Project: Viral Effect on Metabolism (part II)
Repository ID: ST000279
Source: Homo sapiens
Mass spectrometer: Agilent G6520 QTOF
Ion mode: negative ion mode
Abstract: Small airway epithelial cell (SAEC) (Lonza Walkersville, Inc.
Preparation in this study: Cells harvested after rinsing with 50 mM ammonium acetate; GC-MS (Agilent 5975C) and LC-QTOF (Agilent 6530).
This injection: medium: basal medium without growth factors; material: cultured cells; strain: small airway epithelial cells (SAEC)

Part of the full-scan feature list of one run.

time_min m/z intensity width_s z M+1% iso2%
8.73 661.095 1.6e3 30 - - -
8.73 335.069 1.2e3 6 - - -
8.73 322.084 1.2e3 8 - - -
8.75 401.024 1.8e3 17 - - -
8.76 263.053 2.2e3 8 - - -
8.76 837.192 1.6e3 31 - - -
8.76 521.152 1.4e3 40 - - -
8.76 381.066 1.2e3 27 - - -
8.78 359.021 1.5e3 44 - - -
8.78 127.001 1.5e3 61 - - -
8.78 342.080 1.4e3 25 - - -
8.78 578.115 1.3e3 29 - - -
8.80 518.181 1.4e3 21 - - -
8.81 541.144 1.7e3 43 - - -
8.81 744.968 1.3e3 11 - - -
8.83 181.003 2.6e3 19 - - -
8.83 695.024 1.8e3 59 - - -
8.83 431.106 1.5e3 30 - - -
8.83 779.232 1.4e3 25 - - -
8.83 337.052 1.2e3 22 - - -
8.85 423.079 2.9e3 44 - - -
8.85 415.147 1.8e3 58 - - -
8.85 909.381 1.4e3 65 - - -
8.85 350.106 1.2e3 11 - - -
8.86 364.115 2.7e3 35 - - -
8.86 501.174 2.0e3 20 - - -
8.88 637.086 2.1e3 7 - - -
8.88 115.025 1.4e3 7 - - -
8.88 422.992 1.3e3 27 - - -
8.88 1033.306 1.3e3 36 - - -
8.88 335.216 1.2e3 40 - - -
8.91 579.161 3.2e3 63 - - -
8.91 637.068 2.3e3 16 - - -
8.91 637.124 1.7e3 16 - - -
8.91 233.003 1.2e3 9 - - -
8.93 393.162 2.7e3 50 - - -
8.93 1079.285 1.3e3 46 - - -
8.95 674.221 2.6e3 41 - - -
8.95 527.135 1.6e3 29 - - -
8.96 194.055 1.3e3 10 - - -
8.98 161.994 1.9e3 60 - - -
8.98 402.101 1.9e3 35 - - -
9.00 472.100 3.2e3 53 1 30 -
9.00 649.301 3.0e3 108 1 40 -
9.00 236.066 2.4e3 55 - - -
9.00 246.980 1.6e3 54 - - -
9.00 931.361 1.3e3 41 - - -
9.01 335.063 1.4e3 24 - - -
9.03 413.214 1.5e3 21 - - -
9.03 532.060 1.3e3 35 - - -
9.05 732.183 2.0e3 40 - - -
9.05 113.034 1.8e3 54 - - -
9.05 530.061 1.6e3 33 - - -
9.05 337.053 1.2e3 12 - - -
9.06 433.183 1.8e3 58 - - -
9.08 411.048 2.4e3 25 - - -
9.08 211.067 1.7e3 7 - - -
9.08 202.988 1.5e3 13 - - -
9.08 474.105 1.4e3 37 - - -
9.08 134.896 1.3e3 15 - - -
9.10 201.036 1.6e3 16 - - -
9.10 258.052 1.6e3 20 - - -
9.11 255.107 1.8e3 38 - - -
9.11 233.055 1.2e3 40 - - -
9.11 265.028 1.2e3 19 - - -
9.13 242.175 1.7e3 13 - - -
9.13 233.001 1.5e3 73 - - -
9.13 203.017 1.3e3 10 - - -
9.13 908.057 1.2e3 68 - - -
9.16 435.005 2.2e3 55 - - -
9.16 789.195 1.6e3 77 - - -
9.18 434.945 3.1e3 100 - - -
9.18 181.004 2.9e3 52 - - -
9.18 225.080 1.9e3 49 - - -
9.18 211.069 1.8e3 79 - - -
9.23 729.240 2.4e3 79 - - -
9.23 990.089 1.6e3 37 - - -
9.23 787.199 1.5e3 80 - - -
9.25 185.994 3.8e3 65 - - -
9.25 637.087 1.9e3 30 - - -
9.25 437.004 1.6e3 27 - - -
9.25 114.022 1.4e3 32 - - -
9.25 585.076 1.4e3 71 - - -
9.25 494.964 1.4e3 72 - - -
9.25 391.126 1.3e3 52 - - -
9.26 401.025 1.4e3 26 - - -
9.26 241.092 1.4e3 24 - - -
9.28 527.127 2.4e3 54 - - -
9.28 353.184 1.4e3 7 - - -
9.28 491.144 1.3e3 43 - - -
9.30 112.985 2.4e3 124 - - -
9.30 189.007 1.3e3 12 - - -
9.31 587.074 1.6e3 67 - - -
9.31 242.174 1.5e3 36 - - -
9.33 231.062 2.8e3 61 - - -
9.33 529.118 1.8e3 72 - - -
9.33 731.237 1.5e3 89 - - -
9.33 322.076 1.4e3 25 - - -
9.33 436.942 1.3e3 96 - - -
9.35 275.047 1.3e3 19 - - -
9.35 706.992 1.3e3 102 - - -
9.35 931.358 1.2e3 51 - - -
9.36 762.714 1.3e3 24 - - -
9.38 492.905 2.2e3 58 - - -
9.39 201.031 1.4e3 21 - - -
9.41 248.043 2.1e3 80 - - -
9.41 413.105 1.3e3 12 - - -
9.43 150.886 2.3e3 61 - - -
9.43 1168.955 1.9e3 70 - - -
9.43 313.021 1.9e3 67 - - -
9.43 437.007 1.5e3 11 - - -
9.43 187.991 1.5e3 65 - - -
9.43 504.032 1.3e3 24 - - -
9.45 266.803 2.1e3 51 - - -
9.46 195.810 3.2e3 72 - - -
9.46 447.181 1.6e3 51 - - -
9.46 329.092 1.2e3 31 - - -
9.48 1164.961 2.4e3 64 - - -
9.48 966.832 1.9e3 58 - - -
9.48 490.906 1.6e3 95 - - -
9.49 526.883 3.8e3 59 - - -
9.49 413.966 2.4e3 69 - - -
9.49 734.998 2.0e3 75 - - -
9.49 419.082 1.9e3 42 - - -
9.49 351.245 1.3e3 25 - - -
9.51 118.970 3.7e3 87 - - -
9.51 904.879 2.7e3 58 - - -
9.51 248.043 2.4e3 37 - - -
9.51 202.987 1.4e3 33 - - -
9.53 160.842 4.1e3 65 - - -
9.53 432.948 2.9e3 98 - - -
9.53 962.838 2.0e3 54 - - -
9.53 702.757 1.6e3 51 - - -
9.54 492.907 2.1e3 38 - - -
9.54 689.018 1.9e3 86 - - -
9.54 416.965 1.6e3 53 - - -
9.56 586.838 3.9e3 54 - - -
9.56 588.836 3.1e3 54 - - -
9.56 152.883 2.6e3 57 - - -
9.56 618.085 1.7e3 79 - - -
9.56 1050.047 1.6e3 78 - - -
9.56 762.712 1.5e3 29 - - -
9.56 262.062 1.3e3 26 - - -
9.56 311.294 1.2e3 41 - - -
9.56 415.964 1.2e3 48 - - -
9.58 732.005 2.9e3 67 - - -
9.58 644.797 2.4e3 50 - - -
9.58 253.073 2.3e3 20 - - -
9.58 388.820 1.3e3 67 - - -
9.59 791.962 1.7e3 58 - - -
9.59 1052.043 1.3e3 82 - - -
9.59 456.194 1.2e3 43 - - -
9.61 792.957 2.4e3 58 - - -
9.61 908.872 1.7e3 61 - - -
9.61 704.753 1.6e3 49 - - -
9.61 590.833 1.5e3 58 - - -
9.63 1166.957 2.6e3 68 - - -
9.63 1108.999 2.6e3 70 - - -
9.63 242.219 1.9e3 36 - - -
9.63 1105.005 1.6e3 81 - - -
9.63 250.039 1.4e3 57 - - -
9.63 541.155 1.4e3 24 - - -
9.63 353.178 1.3e3 14 - - -
9.64 848.917 3.9e3 64 - - -
9.64 964.835 2.6e3 56 - - -
9.64 730.008 1.9e3 70 - - -
9.64 648.792 1.3e3 41 - - -
9.66 584.841 1.9e3 56 - - -
9.66 532.878 1.8e3 48 - - -
9.66 1110.996 1.5e3 68 - - -
9.66 276.049 1.5e3 46 - - -
9.66 744.973 1.3e3 66 - - -
9.68 906.876 2.5e3 62 - - -
9.68 405.071 1.6e3 54 - - -
9.68 134.895 1.3e3 8 - - -
9.69 263.053 2.6e3 63 - - -
9.69 270.797 2.5e3 47 - - -
9.69 844.927 2.5e3 69 - - -
9.69 646.795 2.4e3 51 - - -
9.69 217.084 2.1e3 19 - - -
9.69 995.079 1.7e3 72 - - -
9.69 1053.038 1.6e3 80 - - -
9.69 371.088 1.5e3 9 - - -
9.69 146.048 1.3e3 16 - - -
9.69 154.941 1.3e3 18 - - -
9.69 506.030 1.3e3 39 - - -
9.71 162.838 3.9e3 52 - - -
9.71 1107.001 3.0e3 73 1 45 -
9.73 559.125 3.1e3 91 - - -
9.73 1047.045 2.6e3 82 1 40 -
9.73 419.085 2.2e3 46 - - -
9.73 164.836 1.4e3 44 - - -
9.74 677.040 1.9e3 69 - - -
9.76 746.976 1.5e3 71 - - -
9.76 937.120 1.2e3 79 - - -
9.76 339.201 1.2e3 23 - - -
9.78 197.807 3.8e3 64 - - -
9.78 1051.040 3.6e3 79 - - -
9.78 428.938 1.7e3 69 - - -
9.78 322.079 1.5e3 50 - - -
9.79 934.127 3.2e3 87 - - -
9.79 411.969 2.5e3 65 - - -
9.79 850.915 2.0e3 61 - - -
9.79 199.804 2.0e3 63 - - -
9.79 457.151 1.7e3 66 - - -
9.79 426.941 1.4e3 53 - - -
9.79 804.935 1.2e3 63 - - -
9.81 268.800 3.2e3 53 - - -
9.81 676.043 1.7e3 86 - - -
9.81 470.253 1.5e3 60 - - -
9.83 368.981 2.3e3 58 - - -
9.83 501.170 2.2e3 53 - - -
9.83 469.928 1.5e3 69 - - -
9.83 994.081 1.5e3 77 - - -
9.83 437.005 1.4e3 33 - - -
9.83 902.882 1.2e3 53 - - -
9.84 520.170 1.2e3 12 - - -
9.86 1191.212 3.6e3 91 - - -
9.86 486.897 1.4e3 59 - - -
9.88 672.049 3.9e3 84 - - -
9.88 146.046 1.4e3 17 - - -
9.89 573.101 1.4e3 67 - - -
9.89 936.125 1.4e3 84 - - -
9.91 311.023 3.7e3 56 - - -
9.91 524.297 2.5e3 22 1 44 -
9.91 990.088 1.7e3 42 - - -
9.91 339.042 1.3e3 16 - - -
9.91 205.016 1.3e3 39 - - -
9.93 891.140 1.4e3 90 - - -
9.93 504.032 1.2e3 34 - - -
9.94 148.981 2.4e3 68 - - -
9.94 687.020 1.7e3 92 - - -
9.94 949.100 1.3e3 85 - - -
9.96 571.102 2.6e3 95 - - -
9.96 889.143 1.6e3 56 - - -
9.98 877.165 4.0e3 89 1 36 -
9.98 407.063 3.2e3 83 - - -
9.98 411.046 2.8e3 7 - - -
9.98 629.061 2.3e3 91 - - -
9.98 435.005 2.1e3 25 - - -
9.98 221.013 1.4e3 20 - - -
9.99 631.058 1.9e3 92 - - -
9.99 370.980 1.5e3 34 - - -
10.01 1010.027 3.2e3 124 - - -
10.01 115.023 2.7e3 41 - - -
10.01 661.364 1.2e3 15 - - -
10.03 1192.214 1.7e3 89 - - -
10.03 515.145 1.5e3 31 - - -
10.03 487.278 1.5e3 60 - - -
10.03 833.182 1.4e3 62 - - -
10.03 193.007 1.4e3 79 - - -
10.03 378.054 1.4e3 36 - - -
10.04 1078.291 2.5e3 95 - - -
10.04 501.169 2.5e3 22 - - -
10.04 831.184 2.2e3 95 - - -
10.06 695.026 2.2e3 32 - - -
10.06 201.035 2.1e3 46 - - -
10.06 693.026 1.8e3 97 - - -
10.06 1011.041 1.2e3 99 - - -
10.08 446.074 1.8e3 75 - - -
10.08 429.043 1.7e3 15 - - -
10.08 460.971 1.4e3 19 - - -
10.08 409.061 1.3e3 70 - - -
10.09 89.025 4.2e3 118 - - -
10.09 635.070 4.0e3 14 1 32 -
10.09 459.052 2.9e3 95 - - -
10.09 431.109 2.5e3 28 - - -
10.09 318.039 2.2e3 91 - - -
10.09 458.977 2.2e3 18 - - -
10.09 481.034 1.5e3 18 - - -
10.09 248.046 1.3e3 15 - - -
10.09 955.112 1.2e3 9 - - -
10.11 379.048 3.5e3 98 - - -
10.11 193.008 1.6e3 12 - - -
10.11 721.051 1.6e3 11 - - -
10.11 1079.288 1.5e3 49 - - -
10.11 953.108 1.3e3 7 - - -
10.13 371.085 4.2e3 15 - - -
10.13 399.033 3.7e3 20 - - -
10.13 401.023 2.4e3 18 - - -
10.13 719.053 2.2e3 12 - - -
10.13 895.149 2.2e3 11 1 33 80
10.13 350.105 1.9e3 21 - - -
10.13 706.150 1.6e3 20 - - -
10.13 351.105 1.3e3 17 - - -
10.13 979.138 1.3e3 7 - - -
10.14 609.184 2.7e3 12 - - -
10.14 350.108 2.2e3 31 - - -
10.14 461.048 1.3e3 44 - - -
10.14 301.091 1.3e3 4 - - -
10.14 1155.228 1.2e3 8 - - -
10.16 422.994 2.4e3 17 - - -
10.16 483.018 2.2e3 20 - - -
10.16 659.112 1.6e3 17 - - -
10.16 393.066 1.5e3 5 - - -
10.16 631.164 1.4e3 10 - - -
10.16 504.998 1.3e3 14 - - -
10.18 921.188 2.9e3 9 - - -
10.18 1097.272 2.7e3 17 1 44 -
10.18 663.088 2.5e3 35 - - -
10.18 211.062 1.7e3 10 - - -
10.18 255.106 1.4e3 10 - - -
10.19 357.029 3.7e3 6 - - -
10.19 683.077 2.3e3 10 - - -
10.19 943.158 1.8e3 7 - - -
10.19 1181.258 1.7e3 20 1 50 -
10.19 236.074 1.4e3 8 - - -
10.21 403.095 3.2e3 28 - - -
10.21 1021.331 1.9e3 32 - - -
10.21 1099.290 1.7e3 23 - - -
10.21 923.169 1.6e3 31 - - -
10.21 365.263 1.4e3 84 - - -
10.21 663.364 1.3e3 32 - - -
10.23 322.086 2.2e3 30 - - -
10.23 417.068 1.6e3 33 - - -
10.23 789.113 1.5e3 14 - - -
10.24 433.183 2.6e3 32 - - -
10.24 765.159 1.8e3 21 - - -
10.24 1035.303 1.4e3 28 - - -
10.24 774.227 1.4e3 45 - - -
10.24 775.220 1.2e3 20 - - -
10.26 328.985 2.3e3 12 - - -
10.26 663.170 1.7e3 16 - - -
10.26 301.085 1.5e3 8 - - -
10.26 439.045 1.2e3 7 - - -
10.28 501.172 2.9e3 24 - - -
10.28 662.177 2.4e3 20 - - -
10.28 258.057 1.6e3 24 - - -
10.28 255.109 1.3e3 11 - - -
10.29 743.176 2.6e3 20 1 31 -
10.29 484.101 2.1e3 34 - - -
10.29 849.145 1.3e3 24 - - -
10.31 773.224 3.5e3 42 - - -
10.31 1033.306 3.3e3 30 1 46 -
10.31 514.146 1.8e3 45 - - -
10.31 879.193 1.3e3 11 - - -
10.33 581.171 3.3e3 22 - - -
10.33 241.091 2.7e3 36 - - -
10.34 565.102 2.9e3 33 - - -
10.34 865.215 2.7e3 24 - - -
10.34 515.144 1.9e3 21 - - -
10.34 470.117 1.8e3 29 - - -
10.34 301.075 1.3e3 9 - - -
10.36 861.236 3.6e3 22 1 39 -
10.36 908.268 2.8e3 23 - - -
10.36 865.474 1.7e3 14 - - -
10.36 236.076 1.4e3 6 - - -
10.36 280.104 1.3e3 15 - - -
10.38 795.206 1.9e3 23 - - -
10.38 687.122 1.4e3 13 - - -
10.38 595.144 1.2e3 20 - - -
10.39 1145.278 4.3e3 21 - - -
10.39 535.127 2.9e3 28 - - -
10.39 543.135 2.2e3 24 - - -
10.41 335.068 3.6e3 27 - - -
10.41 479.183 1.7e3 37 - - -
10.41 684.158 1.5e3 22 - - -
10.41 1147.276 1.4e3 22 - - -
10.41 617.132 1.2e3 17 - - -
10.43 945.215 2.6e3 20 1 47 -
10.43 281.099 2.6e3 22 - - -
10.43 604.140 2.5e3 28 - - -
10.43 782.234 1.7e3 24 - - -
10.44 275.049 3.3e3 36 - - -
10.44 767.143 2.8e3 26 - - -
10.44 492.103 1.2e3 20 - - -
10.46 411.057 4.0e3 31 - - -
10.46 451.161 4.0e3 36 - - -
10.46 343.074 2.9e3 31 - - -
10.46 1167.261 2.4e3 23 - - -
10.46 967.189 1.8e3 23 - - -
10.46 587.085 1.6e3 27 - - -
10.46 605.132 1.5e3 27 - - -
10.46 801.215 1.5e3 20 - - -
10.46 909.181 1.4e3 8 - - -
10.46 879.185 1.3e3 30 - - -
10.46 1189.243 1.3e3 22 - - -
10.48 1146.280 2.0e3 22 - - -
10.48 991.166 1.9e3 24 - - -
10.49 389.118 3.8e3 32 - - -
10.49 670.177 2.9e3 28 - - -
10.49 390.117 2.1e3 32 - - -
10.49 377.047 2.1e3 10 - - -
10.49 1013.146 2.0e3 22 - - -
10.49 611.044 1.9e3 24 - - -
10.49 661.091 1.9e3 10 - - -
10.49 641.092 1.8e3 22 - - -
10.49 313.080 1.6e3 26 - - -
10.49 506.083 1.4e3 27 - - -
10.49 194.059 1.2e3 50 - - -
10.51 337.051 4.0e3 32 - - -
10.51 707.118 3.2e3 24 1 34 -
10.51 366.039 2.8e3 21 - - -
10.51 729.104 2.2e3 26 - - -
10.51 929.162 2.0e3 15 - - -
10.51 687.105 1.8e3 10 - - -
10.51 930.253 1.6e3 25 - - -
10.51 201.027 1.4e3 27 - - -
10.51 619.114 1.3e3 23 - - -
10.53 753.064 3.2e3 17 - - -
